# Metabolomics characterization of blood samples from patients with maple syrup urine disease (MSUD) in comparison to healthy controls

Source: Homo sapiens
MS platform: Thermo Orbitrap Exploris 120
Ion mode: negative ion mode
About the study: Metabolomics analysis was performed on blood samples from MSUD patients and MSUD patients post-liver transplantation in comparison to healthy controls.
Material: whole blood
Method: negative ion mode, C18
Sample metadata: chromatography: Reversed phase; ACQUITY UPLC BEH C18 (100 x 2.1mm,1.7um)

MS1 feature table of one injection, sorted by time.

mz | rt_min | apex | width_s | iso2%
254.8379 | 5.92 | 4.9e5 | 11 | -
367.2119 | 5.92 | 4.4e5 | 5 | -
278.8497 | 5.92 | 3.1e5 | 6 | -
215.1283 | 5.93 | 9.7e5 | 2 | -
264.8668 | 5.93 | 5.5e5 | 11 | -
667.1890 | 5.93 | 4.6e5 | 5 | -
196.8790 | 5.93 | 3.7e5 | 16 | -
327.1269 | 5.93 | 3.5e5 | 3 | -
668.1921 | 5.93 | 3.4e5 | 3 | -
242.1758 | 5.94 | 3.9e6 | 2 | -
185.9273 | 5.94 | 2.4e6 | 16 | -
707.1777 | 5.94 | 1.5e6 | 5 | -
182.8848 | 5.94 | 7.2e5 | 15 | -
357.2213 | 5.94 | 4.8e5 | 2 | -
159.1018 | 5.94 | 4.5e5 | 3 | -
204.7909 | 5.95 | 9.5e5 | 10 | -
369.2280 | 5.95 | 7.4e5 | 8 | -
135.9199 | 5.95 | 7.0e5 | 10 | -
208.7858 | 5.95 | 6.7e5 | 14 | -
183.1383 | 5.95 | 6.1e5 | 2 | -
371.2434 | 5.95 | 5.7e5 | 5 | -
305.0817 | 5.95 | 5.6e5 | 2 | -
184.8793 | 5.95 | 3.8e5 | 14 | -
184.8676 | 5.95 | 3.4e5 | 6 | -
76.1333 | 5.95 | 3.3e5 | 4 | -
248.8033 | 5.95 | 3.1e5 | 12 | -
371.1894 | 5.95 | 3.0e5 | 6 | -
209.9580 | 5.96 | 7.4e5 | 9 | -
410.9240 | 5.96 | 4.4e5 | 2 | -
165.1276 | 5.96 | 4.1e5 | 3 | -
393.2278 | 5.96 | 3.4e5 | 10 | -
641.2093 | 5.96 | 3.4e5 | 2 | -
415.2628 | 5.96 | 3.2e5 | 4 | -
329.2330 | 5.96 | 2.9e6 | 5 | -
121.0285 | 5.96 | 2.8e6 | 3 | -
325.0331 | 5.96 | 2.5e6 | 2 | 40
289.0692 | 5.96 | 2.1e6 | 2 | -
342.0232 | 5.96 | 1.5e6 | 2 | -
206.7886 | 5.96 | 1.3e6 | 21 | -
393.0205 | 5.96 | 1.3e6 | 2 | -
134.0363 | 5.96 | 9.9e5 | 2 | -
295.0142 | 5.96 | 9.0e5 | 2 | -
335.0619 | 5.96 | 8.7e5 | 2 | -
207.0656 | 5.96 | 8.4e5 | 2 | -
382.9916 | 5.96 | 8.2e5 | 3 | -
318.9985 | 5.96 | 8.0e5 | 2 | -
428.9841 | 5.96 | 6.9e5 | 2 | -
147.0806 | 5.96 | 6.6e5 | 1 | -
267.0873 | 5.96 | 6.3e5 | 2 | -
344.0203 | 5.96 | 6.3e5 | 2 | -
418.9556 | 5.96 | 5.7e5 | 2 | -
384.9886 | 5.96 | 5.6e5 | 2 | -
171.1019 | 5.96 | 5.0e5 | 7 | -
188.0346 | 5.96 | 4.8e5 | 2 | -
352.0521 | 5.96 | 4.3e5 | 2 | -
78.9579 | 5.96 | 3.1e5 | 9 | -
177.0913 | 5.97 | 2.9e6 | 2 | -
369.0420 | 5.97 | 2.3e6 | 2 | -
385.9170 | 5.97 | 1.7e6 | 2 | -
191.8543 | 5.97 | 8.7e5 | 19 | -
306.0592 | 5.97 | 8.4e5 | 2 | -
456.0032 | 5.97 | 7.7e5 | 3 | -
483.0221 | 5.97 | 7.5e5 | 3 | -
430.9812 | 5.97 | 6.4e5 | 2 | -
458.0006 | 5.97 | 5.7e5 | 2 | -
164.9631 | 5.97 | 4.9e5 | 3 | -
327.2174 | 5.97 | 4.6e5 | 3 | -
457.0050 | 5.97 | 4.4e5 | 2 | -
365.2094 | 5.97 | 4.3e5 | 5 | -
77.0391 | 5.97 | 4.2e5 | 2 | -
144.0446 | 5.97 | 4.2e5 | 3 | -
395.2430 | 5.97 | 4.1e5 | 5 | -
306.7618 | 5.97 | 3.8e5 | 10 | -
429.9865 | 5.97 | 3.3e5 | 2 | -
336.9991 | 5.97 | 3.2e5 | 2 | -
466.0311 | 5.97 | 3.2e5 | 2 | -
371.1525 | 5.97 | 3.1e5 | 6 | -
283.1007 | 5.98 | 1.7e6 | 3 | -
210.0021 | 5.98 | 1.3e6 | 16 | -
325.1475 | 5.98 | 9.4e5 | 5 | -
229.1441 | 5.98 | 6.2e5 | 3 | -
341.1423 | 5.98 | 4.8e5 | 6 | -
303.0954 | 5.98 | 2.9e5 | 21 | -
431.1705 | 5.99 | 7.4e5 | 2 | -
1019.2985 | 5.99 | 4.7e5 | 5 | -
162.8297 | 5.99 | 4.5e5 | 4 | -
92.9431 | 5.99 | 4.3e5 | 20 | -
510.0303 | 5.99 | 3.4e5 | 2 | -
183.9264 | 5.99 | 3.2e5 | 5 | -
221.8513 | 5.99 | 4.9e5 | 17 | -
353.2329 | 5.99 | 3.7e5 | 8 | -
130.0500 | 5.99 | 3.6e5 | 31 | -
350.0353 | 5.99 | 3.1e5 | 3 | -
193.0863 | 6.00 | 8.2e5 | 2 | -
363.1001 | 6.00 | 4.6e5 | 2 | -
223.8482 | 6.00 | 4.4e5 | 17 | -
111.0077 | 6.00 | 4.0e5 | 2 | -
195.7998 | 6.00 | 3.2e5 | 5 | -
308.7591 | 6.00 | 2.9e5 | 6 | -
108.9009 | 6.01 | 3.8e6 | 10 | -
374.2445 | 6.01 | 1.8e6 | 2 | -
410.2209 | 6.01 | 1.3e6 | 3 | -
361.1031 | 6.01 | 1.2e6 | 3 | -
185.0812 | 6.01 | 1.1e6 | 2 | -
173.1175 | 6.01 | 8.5e5 | 5 | -
213.9503 | 6.01 | 5.9e5 | 7 | -
420.2494 | 6.01 | 5.8e5 | 2 | -
211.0605 | 6.01 | 5.3e5 | 2 | -
412.2178 | 6.01 | 3.9e5 | 2 | -
244.1373 | 6.02 | 4.4e5 | 2 | -
163.9556 | 6.02 | 3.9e5 | 16 | -
212.0020 | 6.02 | 3.1e5 | 8 | -
209.1178 | 6.02 | 2.9e5 | 3 | -
339.1631 | 6.03 | 3.1e6 | 6 | -
341.1787 | 6.03 | 1.6e6 | 7 | -
297.1163 | 6.03 | 1.6e6 | 3 | -
112.8950 | 6.03 | 4.8e5 | 25 | -
243.1597 | 6.03 | 3.7e5 | 4 | -
355.1581 | 6.03 | 1.2e6 | 6 | -
159.8443 | 6.03 | 4.3e5 | 9 | -
188.8608 | 6.03 | 3.0e5 | 21 | -
574.0374 | 6.04 | 1.4e6 | 2 | -
576.0344 | 6.04 | 1.3e6 | 2 | -
160.8048 | 6.04 | 8.5e5 | 5 | -
538.0607 | 6.04 | 7.3e5 | 2 | -
459.2017 | 6.04 | 4.8e5 | 4 | -
182.9767 | 6.04 | 4.4e5 | 6 | -
352.1888 | 6.04 | 3.8e5 | 2 | -
401.2400 | 6.04 | 3.0e5 | 3 | -
108.9009 | 6.05 | 3.8e6 | 9 | -
357.1736 | 6.05 | 4.4e5 | 9 | -
92.9100 | 6.05 | 4.3e5 | 27 | -
351.2172 | 6.05 | 3.8e5 | 8 | -
311.9744 | 6.05 | 3.7e5 | 37 | -
402.6884 | 6.05 | 3.7e5 | 20 | -
385.1682 | 6.05 | 3.6e5 | 9 | -
370.1767 | 6.05 | 3.4e5 | 15 | -
333.2067 | 6.05 | 3.2e5 | 6 | -
540.0577 | 6.05 | 3.2e5 | 2 | -
288.7690 | 6.05 | 2.9e5 | 3 | -
293.1758 | 6.05 | 9.4e5 | 2 | -
162.8781 | 6.05 | 8.0e5 | 14 | -
326.7592 | 6.05 | 6.7e5 | 14 | -
283.1102 | 6.05 | 4.3e5 | 3 | -
211.1333 | 6.05 | 3.9e5 | 3 | -
236.1050 | 6.05 | 3.0e5 | 2 | -
257.1756 | 6.05 | 2.9e5 | 6 | -
210.0084 | 6.06 | 7.1e5 | 3 | -
371.1892 | 6.06 | 4.7e5 | 6 | -
369.1735 | 6.07 | 1.3e6 | 8 | -
474.2998 | 6.07 | 7.5e5 | 2 | -
187.1334 | 6.07 | 6.2e5 | 3 | -
585.1803 | 6.07 | 5.0e5 | 2 | -
603.1510 | 6.07 | 4.3e5 | 3 | -
343.2122 | 6.07 | 3.8e5 | 16 | -
80.9870 | 6.07 | 3.7e5 | 23 | -
457.3102 | 6.08 | 3.7e6 | 2 | 6
269.1311 | 6.08 | 3.4e6 | 3 | -
355.1945 | 6.08 | 2.3e6 | 5 | -
527.2214 | 6.08 | 1.4e6 | 2 | 76
485.2373 | 6.08 | 1.1e6 | 2 | -
446.2751 | 6.08 | 1.1e6 | 2 | -
410.2986 | 6.08 | 1.0e6 | 2 | -
275.1354 | 6.08 | 6.3e5 | 2 | -
543.1954 | 6.08 | 6.2e5 | 2 | -
479.2921 | 6.08 | 5.8e5 | 2 | -
496.2821 | 6.08 | 5.5e5 | 2 | -
253.2171 | 6.08 | 4.8e5 | 2 | -
507.2237 | 6.08 | 4.8e5 | 2 | -
184.9338 | 6.08 | 4.1e5 | 2 | -
197.8160 | 6.08 | 3.8e5 | 7 | -
601.1544 | 6.08 | 3.8e5 | 2 | -
554.2405 | 6.08 | 3.6e5 | 2 | -
487.2343 | 6.08 | 3.3e5 | 2 | -
545.1922 | 6.08 | 3.2e5 | 4 | -
311.1321 | 6.09 | 1.8e6 | 3 | -
209.8900 | 6.09 | 1.1e6 | 5 | -
159.8778 | 6.09 | 7.0e5 | 26 | -
161.8749 | 6.09 | 6.6e5 | 6 | -
587.1770 | 6.09 | 4.3e5 | 2 | -
91.0049 | 6.09 | 3.7e5 | 7 | -
201.9251 | 6.09 | 3.5e5 | 19 | -
645.1354 | 6.09 | 3.3e5 | 2 | -
228.8129 | 6.09 | 3.2e5 | 21 | -
117.0183 | 6.09 | 3.1e5 | 31 | -
94.9074 | 6.09 | 3.0e5 | 11 | -
573.1803 | 6.10 | 7.2e5 | 3 | -
80.9157 | 6.10 | 3.1e6 | 14 | -
185.8650 | 6.10 | 6.6e5 | 13 | -
311.2225 | 6.10 | 4.4e5 | 7 | -
199.8150 | 6.10 | 3.5e5 | 3 | -
159.8592 | 6.11 | 1.1e6 | 18 | -
203.8438 | 6.11 | 9.4e5 | 17 | -
141.8671 | 6.11 | 8.9e5 | 18 | -
199.7541 | 6.11 | 6.5e5 | 11 | -
124.8902 | 6.11 | 3.7e5 | 14 | -
762.4838 | 6.11 | 2.9e5 | 10 | -
214.8795 | 6.11 | 2.9e5 | 11 | -
209.8333 | 6.12 | 3.8e6 | 15 | -
122.8931 | 6.12 | 1.0e6 | 17 | -
